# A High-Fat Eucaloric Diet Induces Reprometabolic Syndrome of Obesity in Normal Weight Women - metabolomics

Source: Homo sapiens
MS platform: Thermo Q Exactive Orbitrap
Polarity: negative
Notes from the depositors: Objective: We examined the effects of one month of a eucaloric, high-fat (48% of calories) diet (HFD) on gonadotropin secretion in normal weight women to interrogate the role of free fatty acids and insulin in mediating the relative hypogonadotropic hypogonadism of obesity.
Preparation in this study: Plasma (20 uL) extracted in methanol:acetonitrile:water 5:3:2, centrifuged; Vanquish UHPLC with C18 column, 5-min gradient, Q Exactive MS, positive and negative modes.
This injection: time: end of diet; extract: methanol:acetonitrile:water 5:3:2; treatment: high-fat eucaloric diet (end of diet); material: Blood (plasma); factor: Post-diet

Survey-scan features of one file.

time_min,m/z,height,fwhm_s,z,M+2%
1.42,306.919,3.6e4,5,-,-
1.42,410.861,3.5e4,3,-,-
1.42,543.882,3.4e4,3,-,-
1.42,116.924,2.9e4,2,-,-
1.42,370.899,2.9e4,4,-,-
1.42,287.941,2.6e4,4,-,-
1.42,170.943,2.6e4,4,-,-
1.42,140.979,2.4e4,6,-,-
1.42,149.060,2.2e4,11,-,-
1.42,302.912,2.0e4,4,-,-
1.42,254.917,1.8e4,3,-,-
1.42,602.865,1.7e4,3,-,-
1.42,171.002,6.2e4,6,-,-
1.42,157.011,4.3e4,8,-,-
1.42,93.990,2.1e4,5,-,-
1.42,678.868,2.1e4,3,-,-
1.42,610.880,2.0e4,4,-,-
1.42,534.878,2.0e4,4,-,-
1.42,158.006,1.8e4,6,-,-
1.42,93.027,1.8e4,33,-,-
1.42,155.990,1.7e4,5,-,-
1.42,166.011,1.7e4,4,-,-
1.42,94.040,1.7e4,36,-,-
1.42,181.022,1.6e4,5,-,-
1.44,800.828,3.7e4,3,-,-
1.44,491.904,2.7e4,5,-,-
1.44,611.869,2.6e4,3,-,-
1.44,366.931,2.3e4,6,-,-
1.44,577.876,2.2e4,3,-,-
1.44,652.871,1.9e4,2,-,-
1.44,236.939,1.8e4,4,-,-
1.44,302.969,3.6e5,6,-,-
1.44,558.888,2.6e5,4,1,-
1.44,626.875,2.3e5,3,1,-
1.44,370.956,2.1e5,6,1,-
1.44,234.981,1.9e5,14,-,-
1.44,504.916,1.9e5,5,-,-
1.44,588.898,1.9e5,4,1,-
1.44,438.944,1.6e5,5,-,-
1.44,694.863,1.5e5,4,-,-
1.44,368.941,1.5e5,7,-,-
1.44,436.928,1.4e5,6,-,-
1.44,666.868,5.8e4,4,1,-
1.44,506.932,4.8e4,4,-,-
1.44,612.896,4.6e4,5,-,-
1.44,141.010,4.5e4,3,-,-
1.44,574.862,4.0e4,4,-,-
1.44,438.886,3.8e4,5,-,-
1.44,524.895,3.3e4,4,-,-
1.44,565.895,3.2e4,4,-,-
1.44,592.883,2.8e4,3,-,-
1.44,734.854,2.7e4,3,-,-
1.44,814.844,2.6e4,5,-,-
1.44,746.856,2.5e4,4,-,-
1.44,440.902,2.4e4,5,-,-
1.44,660.866,2.1e4,3,-,-
1.44,509.889,2.1e4,3,-,-
1.44,312.959,2.1e4,11,-,-
1.44,868.815,2.1e4,3,-,-
1.44,502.906,1.7e4,4,-,-
1.44,314.969,1.7e4,8,-,-
1.45,534.926,3.6e5,5,-,-
1.45,520.910,3.1e5,5,1,-
1.45,602.914,2.5e5,4,-,-
1.45,572.903,1.8e5,5,-,-
1.45,640.891,1.7e5,4,-,-
1.45,708.879,1.3e5,4,-,-
1.45,586.919,1.0e5,5,-,-
1.45,654.907,1.0e5,5,-,-
1.45,670.903,9.8e4,4,-,-
1.45,452.959,9.6e4,5,-,-
1.45,518.931,9.4e4,7,-,-
1.45,776.867,9.1e4,4,-,-
1.45,450.944,8.5e4,7,-,-
1.45,762.851,8.5e4,4,-,-
1.45,656.888,7.5e4,5,-,-
1.45,382.957,7.1e4,8,-,-
1.45,126.994,6.3e4,6,-,-
1.45,506.874,5.3e4,4,-,-
1.45,844.854,4.4e4,4,-,-
1.45,858.870,4.3e4,4,-,-
1.45,544.908,3.9e4,5,-,-
1.45,642.849,3.8e4,3,-,-
1.45,599.888,3.7e4,4,-,-
1.45,830.839,3.3e4,4,-,-
1.45,778.823,2.9e4,4,-,-
1.45,434.918,2.9e4,5,-,-
1.45,680.883,2.7e4,6,-,-
1.45,912.841,2.6e4,2,-,-
1.45,633.883,2.6e4,5,-,-
1.45,497.908,2.3e4,2,-,-
1.45,304.965,2.2e4,4,-,-
1.45,112.978,2.2e4,8,-,-
1.45,538.909,2.1e4,2,-,-
1.45,882.829,2.1e4,4,-,-
1.45,701.869,2.1e4,2,-,-
1.45,570.892,1.6e4,4,-,-
1.45,349.061,1.5e4,4,-,-
1.46,182.977,2.7e4,15,-,-
1.46,722.895,7.8e4,5,-,-
1.46,531.900,2.7e4,5,-,-
1.46,710.836,2.5e4,5,-,-
1.46,860.827,1.9e4,2,-,-
1.47,738.892,4.6e4,5,-,-
1.47,724.876,2.9e4,5,-,-
1.47,303.972,2.3e4,5,-,-
1.47,606.897,2.1e4,4,-,-
1.48,616.930,2.4e5,7,1,-
1.48,384.972,1.4e5,8,-,-
1.48,684.919,1.1e5,6,1,-
1.48,126.995,8.4e4,5,-,-
1.48,790.882,7.0e4,4,-,-
1.48,736.910,5.9e4,6,-,-
1.48,752.908,5.6e4,4,-,-
1.48,780.937,4.5e4,6,-,-
1.48,535.930,4.0e4,7,-,-
1.48,480.990,4.0e4,8,-,-
1.48,603.917,3.9e4,4,-,-
1.48,645.965,3.6e4,6,-,-
1.48,818.913,3.6e4,7,-,-
1.48,396.972,3.4e4,8,-,-
1.48,674.885,3.2e4,4,-,-
1.48,448.934,3.0e4,6,-,-
1.48,872.886,3.0e4,4,-,-
1.48,792.839,2.3e4,4,-,-
1.48,263.972,2.2e4,9,-,-
1.48,926.856,2.2e4,3,-,-
1.48,262.991,2.0e4,2,-,-
1.49,668.923,6.0e4,7,-,-
1.49,126.996,5.1e4,3,-,-
1.49,698.934,1.0e5,7,-,-
1.49,563.961,4.5e4,8,-,-
1.49,766.922,4.3e4,5,-,-
1.49,696.953,2.4e4,6,-,-
1.49,806.854,2.1e4,2,-,-
1.50,532.947,6.3e4,7,-,-
1.50,600.935,5.5e4,8,-,-
1.50,546.963,4.5e4,5,-,-
1.50,464.959,4.3e4,8,-,-
1.50,804.897,4.2e4,6,-,-
1.50,682.938,3.9e4,6,-,-
1.50,808.967,3.1e4,4,-,-
1.50,560.979,1.8e4,3,-,-
1.51,754.995,2.6e4,6,-,-
1.51,162.066,1.7e4,4,-,-
1.51,726.965,6.7e4,7,-,-
1.51,832.929,2.5e4,5,-,-
1.52,141.010,8.8e4,5,-,-
1.52,712.950,8.7e4,6,-,-
1.52,127.006,4.4e4,9,-,-
1.52,750.925,3.6e4,7,-,-
1.52,141.023,3.5e4,9,-,-
1.52,478.975,2.4e4,4,-,-
1.52,510.990,1.7e4,4,-,-
1.53,576.973,4.0e5,7,1,-
1.53,84.989,3.6e5,3,-,-
1.53,590.989,2.8e5,6,-,-
1.53,630.946,2.6e5,7,1,-
1.53,644.961,2.1e5,7,-,-
1.53,658.977,1.9e5,6,-,-
1.53,605.005,1.7e5,6,-,-
1.53,537.017,1.7e5,6,1,-
1.53,248.997,1.5e5,11,-,-
1.53,672.993,1.2e5,6,1,-
1.53,374.015,1.0e5,7,1,-
1.53,740.980,6.1e4,5,-,-
1.53,524.005,5.3e4,5,-,-
1.53,278.996,4.7e4,9,-,-
1.53,794.953,4.5e4,6,-,-
1.53,614.950,4.5e4,7,-,-
1.53,293.012,4.3e4,5,-,-
1.53,199.069,4.1e4,20,-,-
1.53,616.908,3.8e4,6,-,-
1.53,782.895,3.3e4,7,-,-
1.53,466.919,3.3e4,7,-,-
1.53,768.879,3.3e4,5,-,-
1.53,824.941,2.8e4,4,-,-
1.53,462.950,2.3e4,5,-,-
1.53,132.029,2.0e4,3,-,-
1.53,648.921,1.7e4,3,-,-
1.53,544.953,1.6e4,3,-,-
1.53,846.944,1.6e4,3,-,-
1.54,469.030,1.4e5,6,-,-
1.54,619.020,6.7e4,5,-,-
1.55,387.027,3.4e5,7,1,-
1.55,166.993,2.3e5,13,-,-
1.55,538.976,2.1e5,5,1,-
1.55,442.002,8.4e4,7,-,-
1.55,688.966,7.5e4,5,-,-
1.55,509.989,6.9e4,6,-,-
1.55,687.008,6.2e4,5,-,-
1.55,485.003,5.4e4,5,-,-
1.55,591.993,4.2e4,6,-,-
1.55,702.982,3.9e4,5,-,-
1.55,551.033,3.8e4,6,-,-
1.55,548.921,3.7e4,5,-,-
1.55,810.926,3.5e4,5,-,-
1.55,770.969,3.4e4,4,-,-
1.55,67.986,3.0e4,11,-,-
1.55,606.008,2.8e4,5,-,-
1.55,114.038,2.0e4,6,-,-
1.55,414.972,2.0e4,8,-,-
1.55,510.944,3.7e5,5,-,-
1.55,523.001,3.4e5,7,-,-
1.55,456.972,3.2e5,5,-,-
1.55,524.960,3.1e5,5,1,8
1.55,578.932,2.4e5,6,-,-
1.55,592.947,2.3e5,5,1,11
1.55,181.009,2.1e5,10,-,-
1.55,606.963,1.9e5,5,1,-
1.55,470.988,1.6e5,5,-,-
1.55,646.920,1.6e5,5,-,-
1.55,660.935,1.5e5,5,1,-
1.55,359.999,1.4e5,7,1,-
1.55,674.951,1.2e5,5,-,-
1.55,620.979,1.1e5,4,-,-
1.55,403.000,1.0e5,5,-,-
1.55,552.991,9.3e4,5,-,-
1.55,195.992,8.7e4,10,-,-
1.55,714.908,7.2e4,7,-,-
1.55,127.995,7.2e4,9,-,-
1.55,728.923,6.8e4,5,-,-
1.55,742.939,5.8e4,5,-,-
1.55,456.018,5.4e4,6,-,-
1.55,756.954,5.3e4,5,-,-
1.55,443.960,4.8e4,5,-,-
1.55,796.911,4.4e4,5,-,-
1.55,444.954,3.2e4,6,-,-
1.55,659.980,3.0e4,6,-,-
1.55,752.883,2.8e4,5,-,-
1.55,82.002,2.5e4,9,-,-
1.55,820.871,2.3e4,5,-,-
1.55,567.007,2.1e4,3,-,-
1.55,476.965,2.1e4,5,-,-
1.56,634.994,5.1e4,4,-,-
1.56,636.953,3.8e4,4,-,-
1.57,389.988,3.9e4,4,-,-
1.57,690.925,6.0e4,4,-,-
1.57,375.973,4.7e4,5,-,-
1.57,109.985,4.3e4,13,-,-
1.57,486.962,3.9e4,4,-,-
1.57,457.976,3.3e4,5,-,-
1.57,124.000,3.3e4,7,-,-
1.57,826.900,2.5e4,3,-,-
1.57,142.011,2.4e4,13,-,-
1.57,390.983,2.4e4,3,-,-
1.57,582.889,2.3e4,3,-,-
1.58,99.005,3.6e5,12,-,-
1.58,129.004,1.6e5,9,-,-
1.58,632.904,1.2e5,7,1,-
1.58,608.922,9.5e4,5,-,-
1.58,622.937,6.7e4,4,-,-
1.58,376.967,3.8e4,6,-,-
1.58,704.940,3.4e4,4,-,-
1.58,579.935,3.2e4,6,-,-
1.58,196.992,2.8e4,7,-,-
1.58,772.929,2.8e4,4,-,-
1.58,458.971,2.6e4,5,-,-
1.58,647.923,2.5e4,4,-,-
1.58,692.883,2.4e4,3,-,-
1.58,684.894,2.3e4,5,-,-
1.58,675.954,1.7e4,2,-,-
1.58,526.918,1.3e5,4,-,-
1.58,602.892,3.8e4,4,-,-
1.58,686.876,2.9e4,6,-,-
1.58,568.965,2.8e4,4,-,-
1.58,556.907,2.3e4,3,-,-
1.58,580.931,2.1e4,6,-,-
1.58,806.855,2.0e4,3,-,-
1.59,414.925,3.7e5,5,1,10
1.59,496.929,3.6e5,6,1,11
1.59,388.985,3.2e5,5,-,-
1.59,482.913,2.9e5,5,1,10
1.59,564.916,1.9e5,6,-,-
1.59,320.997,1.9e5,5,-,-
1.59,550.900,1.7e5,5,-,-
1.59,468.897,1.7e5,5,-,-
1.59,113.980,1.6e5,10,-,-
1.59,376.928,1.5e5,5,-,-
1.59,224.978,1.5e5,6,-,-
1.59,126.996,1.4e5,4,-,-
1.59,512.902,1.4e5,4,-,-
1.59,594.906,1.3e5,3,-,-
1.59,540.934,1.1e5,4,-,-
1.59,662.893,9.4e4,3,-,-
1.59,676.909,9.2e4,4,-,-
1.59,472.946,8.9e4,5,-,-
1.59,238.994,8.7e4,5,-,-
1.59,648.878,7.7e4,4,-,-
1.59,332.959,7.1e4,5,-,-
1.59,404.959,6.9e4,4,-,-
1.59,554.949,6.4e4,4,-,-
1.59,127.039,5.7e4,8,-,-
1.59,700.893,5.1e4,5,-,-
1.59,511.948,5.0e4,5,-,-
1.59,730.881,4.8e4,3,-,-
1.59,744.897,4.6e4,4,-,-
1.59,716.866,4.0e4,6,-,-
1.59,758.912,3.9e4,4,-,-
1.59,452.903,3.8e4,6,-,-
1.59,588.877,3.4e4,7,-,-
1.59,550.879,3.2e4,3,-,-
1.59,460.929,3.0e4,3,-,-
1.59,672.837,3.0e4,3,-,-
1.59,724.852,2.8e4,6,-,-
1.59,514.900,2.6e4,3,-,-
1.59,596.904,2.6e4,3,-,-
1.59,468.933,2.6e4,4,-,-
1.59,446.912,2.5e4,3,-,-
1.59,281.073,2.5e4,7,-,-
1.59,227.101,2.3e4,4,-,-
1.59,336.971,2.3e4,3,-,-
1.59,418.974,2.2e4,4,-,-
1.59,738.867,2.2e4,6,-,-
1.59,318.953,2.0e4,2,-,-
1.59,392.942,1.8e4,2,-,-
1.60,390.943,1.3e5,4,-,-
1.60,458.931,1.3e5,4,-,-
1.60,444.915,1.3e5,5,-,-
1.60,580.890,1.1e5,4,-,-
1.60,618.888,8.4e4,7,-,-
1.60,536.885,7.8e4,6,-,-
1.60,400.945,5.0e4,5,-,-
1.60,664.852,4.4e4,3,-,-
1.60,604.872,4.3e4,3,-,-
1.60,610.880,4.2e4,4,-,-
1.60,520.890,4.0e4,6,-,-
1.60,656.865,3.8e4,3,-,-
1.60,264.971,3.8e4,6,-,-
1.60,542.892,3.8e4,4,-,-
1.60,746.855,3.5e4,2,-,-
1.60,678.867,3.4e4,3,-,-
1.60,534.905,3.4e4,5,-,-
1.60,670.879,3.4e4,7,-,-
1.60,624.895,3.3e4,3,-,-
1.60,528.916,2.6e4,2,-,-
1.60,68.994,2.5e4,9,-,-
1.60,232.966,2.5e4,10,-,-
1.60,618.866,2.4e4,2,-,-
1.60,642.850,2.3e4,3,-,-
1.60,638.911,2.0e4,4,-,-
1.60,300.954,1.8e4,4,-,-
1.60,400.910,2.4e5,5,-,-
1.60,566.874,8.8e4,4,-,-
1.60,634.863,6.7e4,4,-,-
1.60,702.851,3.1e4,4,-,-
1.60,604.851,2.9e4,3,-,-
1.60,378.926,2.5e4,3,-,-
1.60,406.917,2.1e4,2,-,-
1.60,718.823,1.9e4,2,-,-
1.61,322.956,5.8e4,5,-,-
1.61,574.862,4.5e4,3,-,-
1.61,454.918,3.0e4,4,-,-
1.61,114.979,2.6e4,7,-,-
1.61,732.839,2.3e4,3,-,-
1.61,740.825,2.0e4,2,-,-
1.61,212.960,1.7e4,2,-,-
1.61,620.846,3.8e4,4,-,-
1.61,596.864,3.8e4,4,-,-
1.61,726.811,2.4e4,2,-,-
1.62,430.899,1.5e5,5,-,-
1.62,498.887,1.4e5,5,-,-
1.62,552.859,8.2e4,4,-,-
1.62,528.877,4.9e4,4,-,-
1.62,506.874,4.0e4,6,-,-
1.62,536.863,3.7e4,3,-,-
1.62,658.823,2.9e4,3,-,-
1.62,742.784,2.8e4,2,-,-
1.62,384.916,2.7e4,7,-,-
1.62,620.825,2.2e4,2,-,-
1.63,362.912,2.2e5,5,-,-
1.63,210.962,2.1e5,6,-,-
1.63,484.871,1.5e5,4,-,-
1.63,308.940,8.7e4,5,-,-
1.63,386.930,6.3e4,5,-,-
1.63,590.836,5.9e4,2,-,-
1.63,438.887,5.7e4,4,-,-
1.63,582.848,5.3e4,4,-,-
1.63,636.821,4.3e4,3,-,-
1.63,674.797,3.9e4,2,-,-
1.63,650.836,3.8e4,3,-,-
1.63,468.877,3.7e4,3,-,-
1.63,364.909,3.4e4,5,-,-
1.63,392.902,3.3e4,3,-,-
1.63,432.896,2.7e4,4,-,-
1.63,474.905,2.5e4,4,-,-
1.63,296.922,2.4e4,3,-,-
1.63,416.884,2.3e5,3,-,-
1.63,294.924,1.9e5,4,-,-
1.63,372.915,1.0e5,4,-,-
1.63,318.943,9.4e4,6,-,-
1.63,514.861,8.6e4,3,-,-
1.63,522.848,7.6e4,3,-,-
1.63,402.905,7.4e4,3,-,-
1.63,568.832,6.7e4,3,-,-
1.63,250.955,6.7e4,5,-,-
1.63,606.810,6.6e4,2,-,-
1.63,440.902,5.0e4,3,-,-
1.63,584.806,4.9e4,2,-,-
1.63,486.867,4.5e4,3,-,-
